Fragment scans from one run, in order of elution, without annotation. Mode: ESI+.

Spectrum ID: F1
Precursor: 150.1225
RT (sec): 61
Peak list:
135.1045: 9999 | 134.0964: 8910 | 136.1112: 3198 | 118.0686: 1987 | 95.0739: 1957
116.9334: 1863 | 120.0821: 1863 | 107.0710: 1645 | 91.0539: 1522 | 94.0656: 1428
106.0634: 1398 | 119.0784: 1180 | 134.9525: 528
END

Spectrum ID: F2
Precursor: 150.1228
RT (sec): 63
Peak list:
135.1022: 9999 | 120.0803: 3764 | 134.0971: 2678 | 116.9340: 1616 | 119.0739: 1501
150.1249: 1478 | 136.1043: 1455 | 94.0673: 1409 | 105.0725: 1201 | 117.0607: 1201
103.0536: 1131 | 134.9430: 878 | 148.1100: 878 | 108.0781: 831 | 141.0159: 831
END

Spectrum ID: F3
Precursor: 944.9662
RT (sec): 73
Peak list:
801.1769: 9999 | 563.7402: 8945 | 107.9665: 8685 | 203.2049: 7371 | 941.7189: 7371
831.6602: 6844 | 859.9850: 5790 | 837.9738: 5000
END

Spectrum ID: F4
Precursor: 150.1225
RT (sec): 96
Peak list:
135.1046: 9999 | 134.0960: 5829 | 136.1064: 2256 | 120.0802: 2148 | 106.0725: 1595
117.0586: 1213 | 137.1133: 1191 | 107.0771: 1106 | 93.0664: 1021 | 94.0790: 1021
105.0767: 893 | 134.9477: 893
END

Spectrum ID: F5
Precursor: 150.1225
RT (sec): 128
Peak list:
135.1050: 9999 | 134.0974: 4963 | 136.1070: 1629 | 104.0063: 1161 | 120.0800: 1124
106.0601: 1048 | 93.0763: 1011 | 121.0824: 1011 | 116.9316: 992 | 104.9053: 955
117.0693: 955 | 118.8981: 955 | 108.9053: 768 | 134.1282: 731 | 122.0588: 693
134.1766: 693
END

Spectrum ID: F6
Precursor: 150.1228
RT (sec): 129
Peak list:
135.1043: 9999 | 134.0957: 4646 | 120.0810: 3569 | 150.1265: 2064 | 136.1071: 1420
107.0723: 1290 | 135.9367: 1268 | 121.0868: 1139 | 106.0643: 1118 | 134.9431: 1097
135.0310: 1053 | 105.0542: 1011 | 117.0522: 989 | 119.0523: 752 | 135.8950: 602
END

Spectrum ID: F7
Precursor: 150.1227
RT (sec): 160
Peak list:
135.1025: 9999 | 134.0962: 3593 | 120.0809: 2344 | 108.0814: 2187 | 136.1077: 954
107.0731: 886 | 117.0695: 660
END

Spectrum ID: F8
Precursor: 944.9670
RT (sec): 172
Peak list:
944.9810: 9999 | 882.8797: 5530 | 243.0877: 4680 | 283.1124: 4680 | 747.7136: 4574
853.7235: 4043 | 902.0112: 4043 | 366.1402: 3934 | 669.8527: 3829 | 785.7282: 3829
838.6834: 3618 | 826.8013: 3298 | 810.8902: 2978 | 942.3490: 2447 | 540.9777: 2127
END

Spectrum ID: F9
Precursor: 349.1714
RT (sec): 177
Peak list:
173.9261: 9999 | 163.0266: 7904 | 300.8930: 6421 | 178.0870: 6298 | 205.8693: 5554
213.8927: 5554 | 275.9027: 5554 | 286.9361: 5554 | 210.0565: 5184 | 268.9294: 5184
318.9377: 5061 | 346.8990: 5061 | 134.0086: 4938 | 131.9043: 4199 | 191.0630: 4199
328.9308: 1976
END

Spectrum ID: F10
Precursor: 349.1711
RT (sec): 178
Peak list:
227.9381: 9999 | 296.1580: 9454 | 180.1430: 8359 | 222.9599: 8359 | 169.0060: 6990
273.9095: 6851 | 270.9630: 6715 | 251.9354: 6575 | 95.0835: 6439 | 248.9152: 6439
173.0530: 5616 | 220.9024: 5479 | 254.9325: 5479 | 309.8302: 5207 | 246.9254: 4931
274.8853: 4111 | 344.6967: 3425 | 286.9730: 2466
END

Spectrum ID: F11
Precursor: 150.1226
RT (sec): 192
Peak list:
135.1028: 9999 | 134.0967: 5292 | 136.1088: 2328 | 121.0846: 1639 | 120.0827: 1415
93.0607: 738 | 122.0934: 663 | 107.0709: 638 | 118.0663: 626 | 123.8751: 513
END

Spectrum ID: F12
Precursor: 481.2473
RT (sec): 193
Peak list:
227.0106: 9999 | 362.8762: 8998 | 435.8925: 8998 | 304.8132: 8716 | 388.8738: 8716
438.0432: 8288 | 235.0993: 7715 | 339.9247: 7574 | 338.8871: 7429 | 360.2462: 7287
446.8381: 7142 | 360.9340: 7001 | 383.9174: 6860 | 180.9666: 6287 | 345.0847: 6141
184.0666: 5859 | 192.9462: 5859 | 317.0635: 5714 | 371.3642: 5572 | 124.9917: 5427
71.9865: 5286 | 336.9300: 5286
END

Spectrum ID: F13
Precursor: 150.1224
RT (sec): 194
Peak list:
135.1040: 9999 | 134.0969: 2597 | 136.1075: 1490 | 120.0796: 1482 | 134.9341: 537
119.0699: 480 | 105.0544: 472 | 122.0987: 456 | 93.0762: 431 | 118.0655: 424
END

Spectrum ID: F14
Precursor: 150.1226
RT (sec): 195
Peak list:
135.1039: 9999 | 134.0956: 5849 | 150.1250: 2773 | 120.0804: 2646 | 136.1072: 1859
118.0687: 861 | 116.9310: 704 | 107.0732: 693 | 103.0569: 683 | 108.0867: 630
99.0163: 620 | 132.0782: 620 | 122.9887: 599 | 124.0726: 536 | 105.0728: 525
117.0718: 504 | 115.0500: 441 | 119.0764: 420
END

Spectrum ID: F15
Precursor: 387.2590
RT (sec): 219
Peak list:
205.1305: 9999 | 206.1309: 2954 | 178.1196: 2588 | 214.9153: 2036 | 117.0543: 1321
196.0241: 1266 | 213.8808: 1229 | 101.9505: 1211 | 119.0457: 1174 | 95.0466: 1156
226.9566: 1156 | 161.8217: 1138 | 247.1099: 1119 | 165.0605: 1083 | 315.9235: 1083
114.0360: 1009 | 223.1438: 1009 | 167.0506: 991 | 192.9490: 991 | 212.1671: 991
237.9703: 972 | 222.0248: 954
END

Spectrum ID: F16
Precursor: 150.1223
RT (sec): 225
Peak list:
135.1028: 9999 | 134.0959: 5229 | 120.0814: 1716 | 136.1072: 1499 | 121.0842: 1020
106.0624: 533 | 133.0864: 524 | 104.9871: 515 | 105.0605: 515 | 122.0965: 497
104.0146: 470 | 108.0821: 452 | 132.0827: 452 | 148.1132: 434 | 107.0876: 424
91.0540: 416 | 133.8728: 416 | 134.0040: 416 | 117.0652: 406 | 148.0789: 406
END

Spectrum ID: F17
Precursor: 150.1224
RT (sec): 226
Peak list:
135.1043: 9999 | 134.0968: 7011 | 150.1260: 2484 | 120.0795: 1771 | 116.0618: 1435
136.1077: 1069 | 119.0690: 996 | 136.1458: 744 | 105.0319: 734 | 104.0491: 681
135.0354: 608 | 106.0666: 587 | 107.0736: 555 | 138.0870: 545 | 115.0542: 514
117.0566: 514 | 148.1055: 430
END

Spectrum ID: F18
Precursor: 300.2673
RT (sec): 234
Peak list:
140.1427: 9999 | 209.1521: 3383 | 214.0036: 2225 | 208.1746: 2047 | 258.9141: 2018
171.1230: 1958 | 263.7299: 1929 | 227.1851: 1899 | 141.1440: 1810 | 264.2313: 1810
194.8755: 1781 | 222.0372: 1572 | 155.1407: 1543 | 195.1729: 1543 | 241.1930: 1543
224.0315: 1514 | 227.9086: 1483 | 257.2411: 1483 | 283.1230: 1483 | 109.0655: 1454
157.0328: 1424 | 239.0651: 1365
END

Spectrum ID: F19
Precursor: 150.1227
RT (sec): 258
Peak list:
135.1038: 9999 | 134.0959: 8031 | 120.0821: 3376 | 136.1066: 1774 | 118.0651: 925
93.0664: 860 | 108.0817: 752 | 95.0719: 688 | 124.0746: 688 | 107.0727: 624
123.0702: 538 | 97.9871: 527 | 91.0525: 505 | 105.0624: 484 | 121.0869: 484
122.0967: 484 | 115.0535: 473 | 135.0009: 473 | 128.0000: 462 | 148.1078: 441
119.0805: 430 | 132.0780: 419
END

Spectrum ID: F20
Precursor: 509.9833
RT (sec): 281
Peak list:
474.2614: 9999 | 504.2693: 4665 | 508.2569: 4511 | 476.2816: 3539 | 259.1160: 3333
475.2875: 3333 | 456.2509: 3282 | 287.1153: 3231 | 305.9026: 3178 | 455.1398: 3127
462.7543: 2924 | 267.1216: 2820 | 421.1824: 2820 | 451.9949: 2769 | 507.2526: 2667
250.1671: 2616 | 412.2896: 2616 | 480.7525: 2616 | 219.0611: 2512 | 226.9572: 2461
360.1906: 2461 | 437.2576: 2461
END

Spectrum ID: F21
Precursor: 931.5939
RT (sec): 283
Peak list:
466.3167: 9999 | 430.2939: 5995 | 412.2830: 4677 | 448.3045: 4182 | 467.3185: 3613
449.3098: 2005 | 413.2888: 1900 | 468.3140: 1540 | 431.2953: 1017 | 663.2513: 837
337.2432: 779 | 510.2945: 732 | 811.5262: 618 | 163.1487: 608 | 310.2196: 599
467.5481: 580 | 217.1006: 561 | 468.3211: 561 | 858.6570: 542 | 862.2473: 523
864.1885: 523 | 433.9218: 513
END

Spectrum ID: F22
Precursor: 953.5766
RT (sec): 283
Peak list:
488.2993: 9999 | 489.2979: 2629 | 412.2794: 1288 | 467.3202: 1082 | 337.2465: 876
490.2904: 822 | 494.0955: 767 | 450.3247: 726 | 507.3157: 726 | 491.2375: 630
338.9793: 603 | 864.1124: 603 | 860.0981: 589 | 840.3799: 561 | 503.7192: 534
719.4551: 507 | 107.9667: 493 | 449.3075: 479 | 484.3368: 479 | 448.2872: 466
490.3226: 466 | 451.5461: 452
END

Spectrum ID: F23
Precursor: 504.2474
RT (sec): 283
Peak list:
374.6588: 9999 | 292.8831: 9846 | 371.0849: 9693 | 100.0766: 9089 | 406.3140: 8936
147.0780: 8332 | 229.9952: 7572 | 110.0695: 7270 | 389.3495: 7117 | 488.2707: 7117
485.2570: 6815 | 474.2809: 6513 | 468.2757: 6211 | 245.0624: 6058 | 377.1360: 6058
461.7397: 6058 | 487.2669: 5905 | 502.4593: 5905 | 486.2551: 5756 | 291.1487: 5301
309.1619: 5301 | 442.2526: 5301
END

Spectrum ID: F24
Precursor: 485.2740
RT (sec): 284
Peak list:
413.2854: 9999 | 337.2503: 8730 | 412.2790: 5873 | 462.0301: 5395 | 101.9506: 5078
439.2022: 5000 | 483.3863: 5000 | 223.1294: 4919 | 338.2523: 4760 | 405.7922: 4682
483.2594: 4602 | 213.1640: 4523 | 482.3804: 4365 | 313.1354: 4284 | 386.8595: 4284
312.1853: 4206 | 184.9940: 4126 | 195.0308: 4126 | 181.0819: 4047 | 282.9618: 4047
430.2924: 4047 | 279.9070: 3967
END

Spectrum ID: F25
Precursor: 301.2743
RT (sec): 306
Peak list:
240.2295: 9999 | 165.0463: 2213 | 175.0640: 1765 | 113.0540: 1653 | 210.9078: 1512
237.1327: 1456 | 214.9209: 1428 | 110.0630: 1344 | 183.1698: 1344 | 201.0799: 1344
121.9840: 1316 | 109.1026: 1289 | 184.1772: 1120 | 241.2353: 1064 | 242.2318: 1036
105.0664: 952 | 198.9128: 952 | 216.9241: 784
END

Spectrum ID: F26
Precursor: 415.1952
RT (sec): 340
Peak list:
119.0858: 9999 | 120.0889: 2983 | 323.2276: 1551 | 223.1681: 1456 | 206.9271: 1409
91.0540: 1384 | 274.0151: 1384 | 107.0824: 1360 | 150.1249: 1360 | 300.8619: 1265
135.0796: 1241 | 105.0747: 1193 | 392.8954: 1193 | 121.1023: 1122 | 390.8625: 1074
324.9042: 1050 | 104.0531: 1026 | 226.9478: 1026 | 336.8645: 1026 | 170.0529: 1002
225.0779: 978 | 303.1203: 978
END

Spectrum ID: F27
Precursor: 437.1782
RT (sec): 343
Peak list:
274.9090: 9999 | 223.0882: 8169 | 222.9128: 7924 | 391.2133: 7924 | 300.9142: 7196
258.1142: 6588 | 219.0698: 6463 | 107.9688: 5486 | 303.1207: 5486 | 365.2656: 5366
377.2251: 5122 | 302.9475: 5000 | 333.1678: 5000 | 331.1801: 4755 | 193.0794: 4391
331.1004: 4269 | 315.8853: 3902 | 315.7050: 3294 | 152.0945: 2927
END

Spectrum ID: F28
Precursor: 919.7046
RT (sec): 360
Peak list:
636.8076: 9999 | 448.0894: 9833 | 135.0058: 9672 | 226.9481: 8525 | 294.9543: 8031
693.7675: 7377 | 105.9969: 6884 | 242.9207: 6723 | 377.2521: 6723 | 620.8631: 6723
391.1425: 6391 | 597.9846: 5903 | 725.7950: 5410 | 786.7454: 4917 | 703.8948: 4589
772.5367: 4589 | 356.9194: 4426 | 515.0969: 4426 | 842.7474: 4262 | 507.8909: 3442
576.0609: 3442 | 693.3168: 2788
END

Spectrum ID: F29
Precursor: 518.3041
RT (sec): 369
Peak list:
313.2728: 9999 | 146.9816: 4472 | 314.2764: 2993 | 459.2497: 2368 | 244.0298: 2203
327.8680: 2203 | 306.1468: 2138 | 158.9618: 2073 | 185.9758: 2073 | 251.1348: 2073
421.2974: 2073 | 109.0969: 2040 | 250.0038: 2040 | 336.2680: 1974 | 375.2455: 1941
434.0183: 1875 | 503.3275: 1842 | 361.2381: 1809 | 329.2532: 1776 | 107.9649: 1743
457.2190: 1743 | 289.1455: 1677
END

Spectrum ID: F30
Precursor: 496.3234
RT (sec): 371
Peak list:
184.0723: 9999 | 363.1391: 2041 | 112.0516: 1982 | 327.1005: 1835 | 317.0929: 1804
347.2557: 1775 | 185.0730: 1745 | 229.1031: 1656 | 366.2365: 1627 | 213.0412: 1598
336.8799: 1598 | 409.2081: 1598 | 135.0777: 1450 | 369.1902: 1450 | 407.2780: 1450
496.3207: 1450 | 247.0357: 1420 | 383.8328: 1420 | 238.1584: 1390 | 277.1709: 1332
371.1890: 1332 | 289.1457: 1301
END

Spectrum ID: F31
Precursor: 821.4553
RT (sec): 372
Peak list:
289.1520: 9999 | 290.1577: 2871 | 556.3182: 1974 | 307.1627: 1567 | 555.3182: 1411
184.0695: 849 | 75.9606: 765 | 363.0056: 765 | 436.3377: 718 | 97.1360: 682
233.0778: 682 | 463.2888: 682 | 233.0991: 669 | 551.8732: 658 | 289.0808: 646
508.8730: 622 | 557.3145: 622 | 309.1653: 598 | 381.8772: 598 | 724.8027: 574
158.9663: 550 | 417.2984: 538
END

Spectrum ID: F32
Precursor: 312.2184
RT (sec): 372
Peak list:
98.9840: 9999 | 185.9291: 1628 | 239.0925: 1261 | 178.9406: 1193 | 194.8753: 1193
136.9318: 1169 | 288.9455: 1169 | 109.0987: 1147 | 147.0152: 1101 | 125.0920: 1032
232.9229: 986 | 251.0961: 940
END

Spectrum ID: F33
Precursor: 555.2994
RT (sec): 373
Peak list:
289.1537: 9999 | 233.0894: 3808 | 290.1534: 1518 | 307.1662: 1518 | 251.0997: 823
483.7761: 583 | 286.3027: 532 | 512.2457: 514 | 195.0337: 497 | 287.2074: 472
291.1582: 472 | 194.9392: 463 | 353.2290: 446 | 242.2850: 437 | 300.1790: 437
283.8834: 429 | 292.2328: 420 | 350.2058: 420 | 293.1725: 412
END

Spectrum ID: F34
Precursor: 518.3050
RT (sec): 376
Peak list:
459.2497: 9999 | 104.1054: 3122 | 460.2513: 1855 | 146.9828: 1493 | 313.2823: 1312
290.1582: 1236 | 403.3512: 980 | 240.2420: 935 | 415.2323: 920 | 516.3308: 829
107.9648: 814 | 253.1410: 769 | 335.2198: 769 | 515.3093: 769 | 427.2324: 754
181.0876: 739 | 313.1466: 739 | 95.0081: 724 | 314.2715: 724 | 353.2669: 709
106.1138: 694 | 363.1919: 694
END

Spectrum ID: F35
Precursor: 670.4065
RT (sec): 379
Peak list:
184.0734: 9999 | 200.9479: 3108 | 125.0009: 2861 | 349.9977: 2062 | 482.3550: 1969
418.8126: 1846 | 214.9099: 1723 | 622.7985: 1723 | 201.0410: 1692 | 632.7712: 1692
158.9639: 1631 | 263.2455: 1631 | 581.0919: 1631 | 653.4285: 1538 | 310.9037: 1507
357.1413: 1477 | 502.8622: 1477 | 185.0809: 1446 | 443.1238: 1415 | 652.3876: 1384
262.9163: 1354 | 441.0233: 1354
END

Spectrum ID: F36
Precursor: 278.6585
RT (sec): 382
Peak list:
184.0720: 9999 | 104.1078: 8647 | 254.9902: 4055 | 112.9911: 3098 | 226.0158: 2929
236.9804: 2929 | 180.9543: 2844 | 210.9671: 2761 | 258.0423: 2479 | 192.9561: 2141
139.0358: 1943 | 166.0881: 1943 | 241.0044: 1775 | 227.0141: 1691 | 105.1095: 1661
158.0369: 1661 | 235.1578: 1661 | 228.9699: 1633 | 263.2132: 1577 | 154.9523: 1521
249.1355: 1521 | 271.2027: 1521
END

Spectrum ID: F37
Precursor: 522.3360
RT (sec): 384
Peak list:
184.0709: 9999 | 104.1082: 2700 | 185.0728: 2433 | 380.3003: 1986 | 395.9788: 1629
335.9123: 1584 | 479.3176: 1451 | 235.0541: 1406 | 290.7686: 1406 | 380.8011: 1384
124.9965: 1361 | 468.8229: 1361 | 210.0365: 1295 | 351.1863: 1272 | 333.9382: 1250
222.9366: 1227 | 279.1454: 1205 | 318.9451: 1205 | 325.2132: 1161 | 304.2027: 1116
259.1190: 1071 | 400.2554: 1071
END

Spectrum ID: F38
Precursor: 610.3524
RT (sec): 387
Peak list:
184.0720: 9999 | 181.0928: 1440 | 228.0918: 1440 | 547.2084: 1232 | 325.8882: 1190
304.9112: 1169 | 298.1002: 1127 | 553.2912: 1127 | 235.1212: 1106 | 295.0739: 1086
371.8829: 1086 | 235.0388: 1023 | 379.1989: 981 | 107.9668: 939 | 237.1304: 918
607.4041: 918 | 445.0781: 877 | 461.0602: 856 | 566.8362: 835 | 178.1323: 814
358.8658: 814 | 355.1469: 793
END

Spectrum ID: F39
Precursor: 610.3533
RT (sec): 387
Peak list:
184.0729: 9999 | 226.9512: 2754 | 289.1505: 1514 | 350.1542: 1514 | 275.1533: 1463
550.2623: 1463 | 510.2710: 1415 | 165.0507: 1340 | 593.3463: 1266 | 345.2299: 1191
384.9251: 1191 | 253.0904: 1166 | 291.1931: 1166 | 392.7856: 1166 | 463.2381: 1116
414.8553: 1067 | 423.2516: 1042 | 285.1460: 1017 | 304.8141: 992 | 337.1684: 992
304.9357: 968 | 535.4341: 968
END

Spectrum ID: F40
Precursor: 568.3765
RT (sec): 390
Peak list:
184.0730: 9999 | 341.2038: 1365 | 185.0791: 1343 | 431.2773: 1319 | 565.2647: 1230
125.0544: 1208 | 527.7942: 1208 | 398.7998: 1186 | 565.3279: 1163 | 499.2319: 1141
158.9615: 1119 | 211.0936: 1119 | 415.8328: 1006 | 450.8702: 1006 | 345.1930: 984
366.8798: 962 | 464.3440: 939 | 162.9507: 917 | 249.1577: 917 | 358.8510: 917
482.3522: 917 | 507.7881: 917
END

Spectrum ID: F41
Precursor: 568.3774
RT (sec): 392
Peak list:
184.0726: 9999 | 98.9866: 1808 | 158.9640: 1726 | 431.2234: 1616 | 139.0945: 1561
124.9943: 1534 | 104.1108: 1452 | 395.2822: 1424 | 163.1031: 1398 | 237.9156: 1398
354.8921: 1398 | 363.6699: 1398 | 185.0836: 1369 | 283.1130: 1369 | 226.9482: 1260
132.9832: 1233 | 295.1252: 1233 | 164.0805: 1178 | 367.2118: 1178 | 368.8955: 1178
530.8159: 1178 | 449.3289: 1150
END

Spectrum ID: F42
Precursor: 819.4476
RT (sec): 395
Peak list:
421.2296: 9999 | 422.2395: 1396 | 724.7388: 1374 | 579.0354: 1263 | 528.7999: 1131
149.0954: 1108 | 418.9060: 1086 | 662.8004: 1064 | 421.0399: 1042 | 472.8777: 1020
475.3087: 1020 | 341.9207: 998 | 421.1861: 975 | 612.5007: 975 | 236.2087: 953
351.8802: 953 | 672.7412: 953 | 290.1682: 909 | 512.8406: 909 | 550.8641: 887
569.2029: 887 | 393.2982: 865
END

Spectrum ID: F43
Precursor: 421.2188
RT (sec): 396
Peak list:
221.0557: 9999 | 146.9820: 8837 | 321.1418: 3161 | 203.0422: 2676 | 109.1011: 1865
141.0899: 1838 | 184.0754: 1838 | 322.1477: 1594 | 401.2521: 1540 | 302.9341: 1487
222.0634: 1432 | 405.2125: 1432 | 233.0937: 1351 | 347.3153: 1351 | 419.3185: 1324
277.1247: 1297 | 310.8586: 1271 | 358.0865: 1271 | 249.1109: 1216 | 419.2737: 1216
127.1104: 1189 | 241.1903: 1189
END

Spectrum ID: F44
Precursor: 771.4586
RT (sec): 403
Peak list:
184.0751: 9999 | 226.9451: 6280 | 383.3062: 6166 | 549.8606: 6166 | 432.8821: 5815
553.1274: 5815 | 301.2042: 5697 | 104.1000: 5583 | 769.6133: 5583 | 447.2388: 5350
679.8110: 5350 | 694.8110: 5000 | 362.9112: 4653 | 711.3433: 4537 | 532.4125: 4421
661.7098: 4421 | 632.8262: 4070 | 599.0995: 3954 | 439.1404: 3837 | 559.7607: 3837
733.4390: 3837 | 764.7184: 3489
END

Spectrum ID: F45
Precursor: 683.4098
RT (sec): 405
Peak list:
184.0714: 9999 | 220.9350: 7232 | 259.9105: 6698 | 416.7495: 6595 | 243.9356: 6381
262.9190: 6274 | 226.9486: 6060 | 441.2942: 5954 | 421.1937: 5851 | 492.3357: 5744
335.1097: 5423 | 128.9474: 5103 | 367.1462: 5103 | 459.0958: 5103 | 244.8596: 4786
191.0904: 4679 | 350.8911: 4679 | 399.2480: 4679 | 359.1556: 4465 | 359.2461: 4465
396.2395: 4465 | 346.9692: 4358
END

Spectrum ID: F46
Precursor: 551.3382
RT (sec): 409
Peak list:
489.2892: 9999 | 184.0735: 7538 | 278.9204: 5933 | 224.1085: 5254 | 286.9494: 5254
421.9701: 5169 | 95.0059: 5084 | 380.6529: 5000 | 548.3833: 4915 | 264.9235: 4830
349.1078: 4490 | 262.9093: 3981 | 271.3170: 3981 | 379.8147: 3896 | 549.3791: 3812
300.8998: 3727 | 332.1653: 3727 | 242.1082: 3645 | 421.2590: 3645 | 262.9352: 3560
461.2517: 3560 | 321.2411: 3476
END

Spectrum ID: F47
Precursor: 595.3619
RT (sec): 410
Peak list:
317.1245: 9999 | 336.1420: 7599 | 268.0850: 7199 | 175.1093: 6799 | 243.1284: 6799
324.8918: 6799 | 107.9709: 6399 | 184.0642: 6399 | 554.2230: 6399 | 294.0320: 6268
293.1250: 6131 | 318.1210: 6131 | 385.1708: 6131 | 272.0522: 5999 | 392.9115: 5999
490.4086: 5999 | 505.2434: 5999 | 495.3304: 5868 | 158.9614: 5731 | 301.1246: 5731
320.3220: 5599 | 527.0030: 5599
END

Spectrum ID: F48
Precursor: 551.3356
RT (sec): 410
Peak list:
396.9733: 9999 | 177.1138: 9068 | 418.3034: 8803 | 357.1449: 8266 | 387.2475: 8266
104.1101: 7864 | 270.3204: 7864 | 184.0723: 7736 | 267.1149: 7736 | 282.8986: 7736
185.0781: 7600 | 531.3491: 7600 | 275.1234: 7202 | 415.1914: 7202 | 432.2114: 7202
443.2618: 6933 | 262.9194: 6669 | 235.1364: 6135 | 461.2481: 6135 | 473.3019: 6135
220.9382: 5866 | 249.1700: 5734
END

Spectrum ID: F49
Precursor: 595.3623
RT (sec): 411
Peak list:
184.0750: 9999 | 329.9067: 7420 | 444.9400: 6986 | 250.0728: 6772 | 279.2022: 6235
393.1803: 6128 | 535.2916: 5914 | 593.7441: 5914 | 296.1315: 5699 | 236.0286: 5592
419.1755: 5484 | 253.0651: 5158 | 335.1507: 5051 | 213.1196: 4944 | 439.8542: 4944
191.0771: 4729 | 481.3201: 4407 | 537.3148: 4407 | 243.9455: 4300 | 551.1405: 4300
323.2534: 4193 | 509.2153: 4193
END

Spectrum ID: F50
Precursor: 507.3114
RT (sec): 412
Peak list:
168.0867: 9999 | 277.2007: 8855 | 403.2156: 7972 | 361.2378: 7846 | 220.9282: 7211
270.1488: 7211 | 277.8737: 7211 | 443.3547: 6833 | 265.1414: 6707 | 369.1826: 6707
450.2874: 6581 | 210.0598: 6454 | 288.9089: 6454 | 407.3463: 6454 | 168.9353: 6198
194.9340: 6072 | 107.9669: 5946 | 505.2532: 5946 | 255.0795: 5819 | 271.1113: 5567
394.1952: 5567 | 184.1104: 5441
END

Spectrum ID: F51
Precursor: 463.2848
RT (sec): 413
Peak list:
156.0768: 9999 | 347.2149: 7155 | 116.1114: 6790 | 199.0905: 6333 | 112.9931: 6241
234.1186: 5688 | 141.0496: 5413 | 227.0203: 5045 | 161.0157: 4771 | 461.3311: 4771
207.0765: 4680 | 171.0644: 4588 | 111.0364: 4403 | 178.9969: 4403 | 403.2996: 4220
401.1721: 4129 | 350.1879: 4037 | 461.4668: 3946 | 112.0495: 3854 | 377.2010: 3760
377.1636: 3669 | 345.0822: 3578
END

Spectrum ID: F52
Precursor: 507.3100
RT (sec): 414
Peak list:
135.0106: 9999 | 435.3000: 8157 | 382.1581: 8026 | 272.0526: 7762 | 432.8702: 7762
448.2711: 7631 | 211.0993: 7499 | 445.2928: 7499 | 165.0943: 7368 | 127.0363: 7236
220.9415: 6841 | 445.2550: 6841 | 200.1027: 6710 | 505.2353: 6710 | 233.9481: 6447
264.9567: 6315 | 391.2825: 6052 | 489.2333: 6052 | 328.9243: 5920 | 104.1095: 5789
210.0425: 5789 | 467.3165: 5789
END

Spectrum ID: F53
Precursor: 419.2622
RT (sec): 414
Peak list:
333.1729: 9999 | 150.1253: 8713 | 319.1801: 8569 | 209.0573: 8425 | 244.9195: 8142
142.0614: 7571 | 318.1960: 7571 | 372.2903: 6712 | 211.0590: 6568 | 380.9530: 6568
184.9079: 6429 | 360.2399: 6285 | 417.3196: 6285 | 171.0540: 5997 | 401.2479: 5714
246.9262: 5570 | 303.1487: 5141 | 415.6666: 5141 | 415.9872: 3858 | 293.1255: 3284
171.1087: 2713
END

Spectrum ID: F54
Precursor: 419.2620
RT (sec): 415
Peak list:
417.2597: 9999 | 285.1122: 8294 | 112.0536: 7806 | 373.2736: 7439 | 310.9212: 7318
321.1419: 7072 | 335.1541: 7072 | 293.1354: 6830 | 113.0565: 6221 | 155.0688: 6221
136.0647: 6096 | 233.0902: 6096 | 124.8986: 5854 | 387.1420: 5854 | 263.1164: 5733
299.2972: 5733 | 334.1747: 5733 | 158.0194: 5487 | 257.0282: 5366 | 359.2090: 5366
417.3054: 5366 | 171.0616: 4391
END

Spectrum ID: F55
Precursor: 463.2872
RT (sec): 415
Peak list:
312.3194: 9999 | 294.3117: 9101 | 135.0590: 7229 | 223.0983: 6695 | 337.1889: 5621
221.1099: 5356 | 385.8626: 5264 | 156.0766: 5176 | 172.0678: 5000 | 168.0711: 4731
176.0402: 4731 | 186.0786: 4643 | 461.3253: 4550 | 323.1923: 4462 | 127.0361: 4374
178.0952: 4105 | 251.9107: 4015 | 355.2220: 4015 | 447.2852: 4015 | 338.1666: 3927
215.0850: 3837 | 381.1508: 3837
END

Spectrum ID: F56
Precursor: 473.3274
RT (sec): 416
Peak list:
294.9157: 9999 | 135.0082: 8873 | 305.1497: 8166 | 216.1019: 7463 | 200.9592: 7324
362.8619: 7324 | 464.3523: 7324 | 114.0894: 6337 | 223.0555: 6337 | 404.8073: 6337
428.0965: 5635 | 425.1574: 5351 | 200.0546: 5211 | 328.1412: 5072 | 387.2438: 4788
403.1952: 4788 | 430.3477: 4788 | 413.2110: 4648 | 135.0729: 4225 | 436.2301: 4225
403.2392: 3380 | 471.2738: 3380
END

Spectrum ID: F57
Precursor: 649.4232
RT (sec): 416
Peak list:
185.0728: 9999 | 511.3098: 8680 | 104.1091: 7895 | 360.9538: 7895 | 544.3585: 7763
184.0711: 7631 | 381.7999: 7236 | 334.8954: 7104 | 491.2554: 6840 | 428.1171: 6444
158.9715: 6181 | 342.8709: 6054 | 468.3491: 6054 | 329.1514: 5923 | 366.8686: 5656
541.7428: 5656 | 167.9756: 5395 | 526.2679: 5395 | 562.2355: 5395 | 513.1294: 5263
303.2247: 5131 | 451.2165: 5131
END

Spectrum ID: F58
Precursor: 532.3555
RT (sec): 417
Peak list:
473.2991: 9999 | 104.1065: 4231 | 474.3031: 3991 | 146.9813: 1166 | 475.3085: 817
312.8718: 571 | 496.8376: 571 | 107.9709: 563 | 285.1155: 532 | 390.9967: 524
421.1943: 524 | 459.7150: 524 | 441.2488: 500 | 472.2246: 476 | 173.0350: 468
473.6701: 460 | 203.0069: 436 | 222.0371: 428 | 430.2717: 428 | 105.1083: 413
164.9969: 413 | 497.7474: 413
END

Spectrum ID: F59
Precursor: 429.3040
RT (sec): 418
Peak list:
267.1410: 9999 | 167.0020: 9295 | 311.2847: 9117 | 246.0604: 8591 | 252.1887: 8591
261.1412: 8418 | 198.9667: 8066 | 339.1993: 7714 | 158.9664: 7540 | 370.1540: 7015
220.9383: 6837 | 293.1284: 6837 | 249.0758: 6663 | 167.0406: 6489 | 427.2444: 6489
387.1693: 5612 | 344.1249: 5434 | 140.9572: 4908 | 409.2115: 4908 | 421.0146: 4559
167.0663: 3331
END

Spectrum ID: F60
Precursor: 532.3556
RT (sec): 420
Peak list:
473.2993: 9999 | 104.1063: 3750 | 474.3147: 2464 | 472.2894: 1786 | 475.3128: 1589
475.3608: 1285 | 476.2985: 1036 | 462.8866: 1018 | 470.8114: 982 | 473.0336: 928
319.2224: 911 | 451.9945: 911 | 174.9276: 875 | 245.9137: 857 | 147.9869: 839
90.9781: 821 | 277.1738: 821 | 395.2029: 821 | 395.8124: 804 | 146.9888: 785
419.0242: 785 | 517.2941: 750
END

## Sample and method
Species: Acropora yongei
Instrument: maXis
Sample: extract: 70% methanol; method: C18 UPLC, positive ESI, maXis Q-TOF; material: coral tissue extract
Dataset: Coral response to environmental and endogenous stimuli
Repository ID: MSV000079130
